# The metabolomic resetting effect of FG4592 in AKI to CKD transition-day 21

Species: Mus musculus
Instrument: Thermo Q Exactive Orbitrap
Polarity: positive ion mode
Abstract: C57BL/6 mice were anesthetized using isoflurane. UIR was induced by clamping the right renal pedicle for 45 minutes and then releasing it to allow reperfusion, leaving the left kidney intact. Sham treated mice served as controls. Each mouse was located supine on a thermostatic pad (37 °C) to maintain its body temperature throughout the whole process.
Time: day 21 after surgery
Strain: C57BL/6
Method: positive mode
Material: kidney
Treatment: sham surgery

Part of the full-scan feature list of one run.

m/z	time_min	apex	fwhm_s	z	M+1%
504.4	13.04	5.6e5	9	-	-
454.3	13.04	3.6e5	6	-	-
241.1	13.04	3.4e5	9	-	-
121.1	13.04	3.4e5	10	-	-
333.3	13.04	2.7e5	9	-	-
147.1	13.04	2.5e5	6	-	-
654.6	13.04	2.2e5	15	-	-
132.1	13.06	2.8e6	19	-	-
198.0	13.06	9.2e5	74	-	-
88.1	13.06	8.3e5	33	-	-
131.1	13.06	6.5e5	24	-	-
168.0	13.06	4.9e5	31	-	-
207.2	13.06	4.3e5	9	-	-
760.6	13.09	1.5e6	13	-	-
262.3	13.09	1.5e6	6	1	20
127.0	13.09	8.1e5	67	-	-
126.1	13.09	6.7e5	64	-	-
344.3	13.09	5.8e5	6	-	-
108.0	13.09	5.5e5	61	-	-
406.7	13.09	3.9e5	43	-	-
167.0	13.09	3.5e5	42	-	-
157.0	13.11	3.9e6	21	-	-
156.1	13.11	2.7e6	31	1	7
391.3	13.11	9.4e5	78	-	-
228.3	13.11	8.2e5	6	-	-
88.1	13.11	7.6e5	6	-	-
277.2	13.11	6.1e5	10	-	-
91.5	13.11	4.7e5	38	-	-
398.3	13.11	4.6e5	8	-	-
187.1	13.11	3.7e5	76	-	-
139.1	13.11	2.4e5	28	-	-
313.2	13.14	3.6e6	6	1	19
183.0	13.14	1.9e6	34	-	-
113.0	13.14	1.8e6	15	-	-
145.0	13.14	1.6e6	7	-	-
171.1	13.14	1.6e6	7	1	18
159.0	13.14	1.5e6	52	-	-
114.1	13.14	1.1e6	20	-	-
128.1	13.14	1.0e6	15	-	-
336.3	13.14	8.1e5	18	-	-
416.3	13.14	7.6e5	6	-	-
130.1	13.14	7.0e5	13	-	-
289.3	13.14	6.8e5	24	-	-
199.2	13.14	6.3e5	15	-	-
121.0	13.14	5.4e5	36	-	-
787.7	13.14	5.1e5	19	-	-
341.3	13.14	4.9e5	34	-	-
153.0	13.14	4.5e5	67	-	-
122.1	13.14	3.2e5	29	-	-
125.1	13.14	2.3e5	6	-	-
546.3	13.16	3.0e6	13	1	26
639.6	13.16	2.3e6	9	1	49
102.1	13.16	7.6e5	9	-	-
205.0	13.16	6.0e5	21	-	-
284.3	13.16	5.8e5	10	-	-
125.5	13.16	5.3e5	19	-	-
338.3	13.19	2.8e6	6	1	18
382.3	13.19	2.5e6	7	-	-
166.1	13.19	1.6e6	7	1	21
661.6	13.19	1.2e6	4	-	-
374.3	13.19	4.0e5	10	-	-
201.1	13.19	3.5e5	7	-	-
181.0	13.21	2.6e6	9	1	14
132.1	13.21	2.5e6	9	-	-
242.3	13.21	2.4e6	9	-	-
286.3	13.21	2.2e6	6	-	-
137.0	13.21	1.4e6	4	1	11
120.0	13.21	1.2e6	83	-	-
128.1	13.21	8.8e5	19	-	-
133.5	13.21	5.6e5	19	-	-
143.0	13.21	4.2e5	31	-	-
396.2	13.21	4.1e5	7	-	-
237.0	13.21	4.0e5	49	-	-
102.1	13.21	3.5e5	13	-	-
429.4	13.21	3.1e5	29	-	-
116.5	13.21	3.0e5	16	-	-
177.1	13.21	3.0e5	7	-	-
92.7	13.21	2.6e5	9	-	-
417.3	13.21	2.5e5	7	-	-
142.1	13.21	2.4e5	27	-	-
540.4	13.21	2.3e5	6	-	-
723.6	13.23	3.4e6	7	1	45
330.2	13.23	2.9e6	7	-	-
226.0	13.23	9.7e5	46	-	-
89.5	13.23	8.3e5	12	-	-
109.0	13.23	7.4e5	20	-	-
116.0	13.23	4.1e5	73	-	-
141.0	13.23	3.6e5	24	-	-
142.1	13.23	2.8e5	45	-	-
122.1	13.23	2.7e5	7	-	-
179.1	13.23	2.3e5	27	-	-
157.0	13.26	3.6e6	18	1	14
132.5	13.26	2.9e6	82	-	-
302.3	13.26	2.9e6	6	1	16
415.2	13.26	1.8e6	7	-	-
137.0	13.26	1.6e6	24	-	-
437.2	13.26	1.4e6	9	-	-
256.3	13.26	1.3e6	9	-	-
460.3	13.26	1.1e6	5	-	-
198.0	13.26	9.9e5	42	-	-
187.0	13.26	8.0e5	73	-	-
130.1	13.26	6.3e5	9	-	-
146.1	13.26	5.1e5	12	-	-
228.0	13.26	4.0e5	21	-	-
191.1	13.26	3.9e5	18	-	-
167.0	13.26	3.8e5	28	-	-
90.1	13.26	3.7e5	44	-	-
354.9	13.26	3.4e5	34	-	-
154.0	13.26	2.7e5	14	-	-
169.1	13.26	2.2e5	12	-	-
166.0	13.28	2.5e6	71	1	14
185.0	13.28	1.9e6	82	-	-
111.5	13.28	1.7e6	21	-	-
90.5	13.28	1.3e6	21	-	-
341.2	13.28	8.9e5	5	1	21
335.2	13.28	8.8e5	11	-	-
340.2	13.28	7.7e5	6	-	-
112.5	13.28	6.3e5	30	-	-
109.5	13.28	6.2e5	37	-	-
193.0	13.28	6.1e5	51	-	-
223.1	13.28	5.7e5	80	-	-
177.1	13.28	5.7e5	9	-	-
267.1	13.28	5.4e5	6	-	-
99.5	13.28	5.0e5	52	-	-
91.5	13.28	4.8e5	15	-	-
167.0	13.28	3.6e5	24	-	-
143.1	13.28	3.4e5	12	-	-
130.2	13.28	3.3e5	22	-	-
209.1	13.28	3.2e5	11	-	-
354.3	13.31	3.0e6	8	1	22
104.1	13.31	1.6e6	21	-	-
130.5	13.31	1.3e6	67	-	-
296.3	13.31	8.8e5	6	-	-
761.6	13.31	5.2e5	16	-	-
219.2	13.31	4.9e5	6	-	-
344.3	13.31	3.8e5	18	-	-
140.1	13.31	3.7e5	11	-	-
645.3	13.31	3.5e5	12	-	-
398.7	13.31	3.4e5	12	-	-
161.0	13.31	2.7e5	22	-	-
206.1	13.31	2.5e5	45	-	-
125.1	13.31	2.3e5	11	-	-
116.1	13.34	2.8e6	24	-	-
362.3	13.34	2.0e6	8	-	-
166.1	13.34	1.9e6	18	1	10
358.3	13.34	1.5e6	12	-	-
314.3	13.34	1.3e6	8	-	-
398.4	13.34	1.1e6	6	-	-
392.3	13.34	1.0e6	6	1	12
310.3	13.34	7.7e5	6	1	17
114.0	13.34	7.6e5	8	-	-
317.2	13.34	5.1e5	14	-	-
138.1	13.34	4.3e5	66	-	-
122.1	13.34	2.7e5	42	-	-
301.3	13.34	2.6e5	9	-	-
152.1	13.34	2.3e5	30	-	-
137.1	13.34	2.1e5	25	-	-
181.0	13.36	3.4e6	48	-	-
327.0	13.36	1.6e6	5	-	-
196.0	13.36	1.4e6	73	1	10
209.0	13.36	5.1e5	48	-	-
338.3	13.36	5.0e5	16	-	-
200.0	13.36	4.3e5	53	-	-
100.0	13.36	3.6e5	48	-	-
385.3	13.36	3.5e5	15	-	-
818.7	13.36	3.0e5	18	-	-
237.2	13.36	2.5e5	46	-	-
133.1	13.36	2.4e5	34	-	-
345.2	13.36	2.4e5	9	-	-
335.3	13.36	2.4e5	9	-	-
472.3	13.39	2.5e6	5	-	-
297.2	13.39	8.5e5	14	-	-
335.2	13.39	7.3e5	11	-	-
154.0	13.39	2.5e5	55	-	-
298.3	13.41	1.9e6	7	-	-
183.0	13.41	1.3e6	24	-	-
358.3	13.41	1.1e6	12	-	-
621.3	13.41	9.9e5	12	1	35
358.3	13.41	9.9e5	12	-	-
193.1	13.41	9.7e5	22	-	-
330.3	13.41	7.1e5	5	-	-
111.1	13.41	6.3e5	25	-	-
785.6	13.41	6.1e5	9	-	-
146.1	13.41	5.5e5	24	-	-
372.3	13.41	5.2e5	9	-	-
782.6	13.41	4.9e5	25	-	-
341.3	13.41	4.7e5	17	-	-
289.3	13.41	3.7e5	13	-	-
364.3	13.41	3.5e5	6	-	-
277.2	13.41	2.9e5	21	-	-
137.1	13.41	2.9e5	24	-	-
643.3	13.41	2.8e5	12	-	-
466.3	13.41	2.4e5	36	-	-
326.3	13.41	2.3e5	13	-	-
142.0	13.44	2.3e6	53	-	-
484.4	13.44	1.9e6	4	-	-
361.3	13.44	1.3e6	14	-	-
90.5	13.44	9.1e5	10	-	-
297.2	13.44	8.9e5	14	-	-
352.3	13.44	8.8e5	7	-	-
337.3	13.44	8.0e5	15	-	-
151.1	13.44	6.3e5	64	-	-
374.3	13.44	5.1e5	15	-	-
281.2	13.44	4.7e5	24	-	-
573.5	13.44	4.3e5	13	-	-
164.1	13.44	3.9e5	16	-	-
603.4	13.44	2.7e5	21	-	-
167.1	13.44	2.3e5	67	-	-
342.3	13.46	2.1e6	7	-	-
774.5	13.46	1.5e6	6	-	-
316.3	13.46	1.1e6	49	-	-
338.3	13.46	9.0e5	6	-	-
346.3	13.46	8.4e5	7	-	-
414.3	13.46	8.4e5	13	-	-
252.1	13.46	7.3e5	13	-	-
298.3	13.46	7.3e5	13	1	33
575.5	13.46	6.7e5	48	-	-
141.1	13.46	6.0e5	14	-	-
454.8	13.46	6.0e5	10	-	-
336.3	13.46	5.8e5	10	-	-
430.4	13.46	5.0e5	12	-	-
255.2	13.46	3.2e5	33	-	-
431.3	13.46	2.5e5	17	-	-
544.3	13.49	1.9e6	9	1	29
450.2	13.49	1.4e6	6	-	-
136.1	13.49	1.2e6	7	-	-
388.2	13.49	1.1e6	4	-	-
380.3	13.49	9.2e5	12	1	34
322.3	13.49	8.6e5	5	-	-
488.5	13.49	7.9e5	20	-	-
179.0	13.49	7.5e5	77	-	-
234.6	13.49	5.7e5	16	-	-
229.0	13.49	4.8e5	9	-	-
209.2	13.49	4.4e5	7	-	-
84.4	13.49	3.7e5	9	-	-
252.6	13.49	3.3e5	12	-	-
690.5	13.49	3.2e5	19	-	-
162.1	13.49	3.2e5	57	-	-
360.7	13.49	2.7e5	12	-	-
714.5	13.49	2.6e5	27	-	-
457.3	13.49	2.5e5	25	-	-
355.7	13.49	2.4e5	12	-	-
784.6	13.49	2.2e5	27	-	-
180.1	13.49	2.2e5	52	-	-
256.6	13.51	2.9e6	10	1	16
780.6	13.51	2.7e6	37	-	-
359.2	13.51	2.2e6	10	1	23
234.1	13.51	2.1e6	15	-	-
256.1	13.51	2.1e6	15	1	14
379.8	13.51	2.0e6	12	1	36
358.2	13.51	1.9e6	10	-	-
104.1	13.51	1.9e6	10	-	-
140.1	13.51	1.7e6	7	-	-
188.0	13.51	1.5e6	15	-	-
467.2	13.51	1.5e6	16	1	40
190.0	13.51	1.2e6	15	-	-
358.7	13.51	1.1e6	10	-	-
378.8	13.51	8.0e5	9	-	-
236.1	13.51	7.5e5	16	-	-
359.7	13.51	6.6e5	13	-	-
419.8	13.51	5.4e5	6	-	-
453.3	13.51	4.7e5	9	-	-
192.0	13.51	4.4e5	18	-	-
353.3	13.51	3.9e5	15	-	-
580.4	13.51	3.7e5	15	-	-
357.7	13.51	3.5e5	9	-	-
255.2	13.51	3.0e5	33	-	-
356.3	13.51	2.5e5	6	-	-
325.3	13.54	2.8e6	4	-	-
816.7	13.54	2.5e6	54	1	51
345.6	13.54	2.3e6	7	-	-
265.3	13.54	1.8e6	12	1	28
378.3	13.54	1.7e6	7	-	-
101.1	13.54	1.6e6	16	-	-
242.3	13.54	1.6e6	9	-	-
105.0	13.54	1.3e6	51	-	-
328.3	13.54	1.3e6	9	-	-
257.1	13.54	9.3e5	15	-	-
395.4	13.54	8.9e5	34	-	-
254.6	13.54	8.2e5	16	-	-
231.0	13.54	8.1e5	16	-	-
572.4	13.54	6.1e5	10	1	41
680.6	13.54	5.6e5	37	-	-
695.5	13.54	5.4e5	46	-	-
235.6	13.54	5.0e5	15	-	-
671.5	13.54	4.5e5	43	-	-
801.7	13.54	4.3e5	24	-	-
330.3	13.54	4.2e5	24	-	-
216.0	13.54	4.1e5	21	-	-
221.2	13.54	4.0e5	21	-	-
730.5	13.54	4.0e5	33	-	-
233.0	13.54	3.5e5	12	-	-
128.1	13.54	3.5e5	46	-	-
323.3	13.54	3.3e5	10	-	-
714.5	13.54	3.3e5	10	-	-
233.6	13.54	3.0e5	13	-	-
280.3	13.54	3.0e5	16	-	-
186.1	13.54	2.9e5	29	-	-
524.9	13.54	2.7e5	10	-	-
806.6	13.54	2.2e5	21	-	-
444.4	13.56	2.3e6	7	1	26
132.1	13.56	2.1e6	15	-	-
235.1	13.56	1.9e6	16	-	-
328.4	13.56	1.7e6	10	-	-
401.2	13.56	1.4e6	4	1	37
524.3	13.56	1.3e6	6	-	-
573.5	13.56	5.8e5	18	-	-
247.2	13.56	5.6e5	12	-	-
654.6	13.56	4.7e5	43	-	-
229.0	13.56	3.6e5	6	-	-
144.0	13.56	3.6e5	71	-	-
517.9	13.56	3.5e5	15	-	-
572.9	13.56	2.8e5	16	-	-
818.2	13.56	2.7e5	19	-	-
276.2	13.56	2.6e5	13	-	-
417.2	13.58	3.5e6	4	-	-
281.1	13.58	3.5e6	4	1	22
135.1	13.58	3.1e6	6	-	-
256.6	13.58	2.9e6	9	1	16
466.4	13.58	1.9e6	6	-	-
345.9	13.58	1.5e6	12	-	-
390.3	13.58	1.5e6	9	-	-
290.3	13.58	1.4e6	12	-	-
299.1	13.58	1.1e6	4	-	-
388.3	13.58	6.9e5	6	-	-
131.1	13.58	6.6e5	21	-	-
697.5	13.58	4.8e5	42	-	-
165.1	13.58	4.1e5	12	-	-
279.3	13.58	3.1e5	16	-	-
184.1	13.58	2.2e5	34	-	-
173.1	13.58	2.1e5	24	-	-
480.3	13.61	2.6e6	7	1	29
312.3	13.61	1.9e6	7	1	26
785.6	13.61	1.4e6	24	-	-
137.0	13.61	1.3e6	9	-	-
426.3	13.61	1.2e6	7	-	-
279.2	13.61	6.0e5	11	-	-
295.2	13.61	5.3e5	42	-	-
548.4	13.61	5.3e5	6	-	-
476.3	13.61	5.1e5	11	-	-
107.1	13.61	4.4e5	45	-	-
392.8	13.61	3.7e5	19	-	-
295.2	13.61	3.3e5	27	-	-
396.4	13.61	3.1e5	34	-	-
235.2	13.61	3.1e5	11	-	-
838.6	13.61	3.0e5	51	-	-
170.1	13.61	2.4e5	28	-	-
222.0	13.61	2.4e5	51	-	-
460.4	13.61	2.3e5	9	-	-
149.1	13.61	2.3e5	28	-	-
672.5	13.61	2.1e5	26	-	-
688.3	13.63	2.7e6	6	1	35
500.3	13.63	2.3e6	5	-	-
102.1	13.63	2.1e6	36	-	-
546.4	13.63	2.0e6	20	-	-
298.3	13.63	1.7e6	12	1	21
265.3	13.63	1.3e6	6	-	-
256.2	13.63	1.3e6	7	-	-
182.0	13.63	1.3e6	7	-	-
529.5	13.63	1.3e6	6	1	27
455.8	13.63	8.1e5	7	1	35
432.4	13.63	4.2e5	8	-	-
593.3	13.63	3.7e5	13	-	-
520.3	13.63	3.4e5	15	-	-
122.1	13.63	2.9e5	13	-	-
277.2	13.63	2.7e5	25	-	-
117.1	13.63	2.2e5	40	-	-
751.6	13.66	1.7e6	9	1	39
350.3	13.66	1.2e6	9	-	-
194.1	13.66	1.1e6	6	-	-
90.5	13.66	9.2e5	12	-	-
317.3	13.66	5.3e5	17	-	-
133.0	13.66	3.1e5	22	-	-
182.0	13.66	2.5e5	42	-	-
209.2	13.66	2.3e5	21	-	-
356.4	13.68	1.4e6	11	-	-
469.3	13.68	7.4e5	6	1	34
131.1	13.68	6.3e5	21	-	-
123.1	13.68	5.7e5	42	-	-
354.3	13.68	4.8e5	9	-	-
158.1	13.68	4.2e5	11	-	-
92.7	13.68	4.0e5	27	-	-
477.4	13.68	3.8e5	6	-	-
437.3	13.68	3.4e5	11	-	-
468.3	13.68	2.7e5	11	-	-
562.3	13.68	2.3e5	11	-	-
331.3	13.71	4.0e6	12	-	-
342.4	13.71	3.1e6	12	1	19
681.3	13.71	9.5e5	9	1	40
111.5	13.71	7.6e5	26	-	-
451.3	13.71	6.9e5	9	-	-
234.7	13.71	5.7e5	11	-	-
547.4	13.71	5.3e5	18	-	-
827.4	13.71	4.9e5	8	-	-
747.4	13.71	4.2e5	8	-	-
791.4	13.71	4.1e5	6	-	-
310.3	13.71	2.5e5	9	-	-
284.3	13.73	3.9e6	6	-	-
118.1	13.73	3.5e6	8	-	-
166.1	13.73	1.7e6	15	1	18
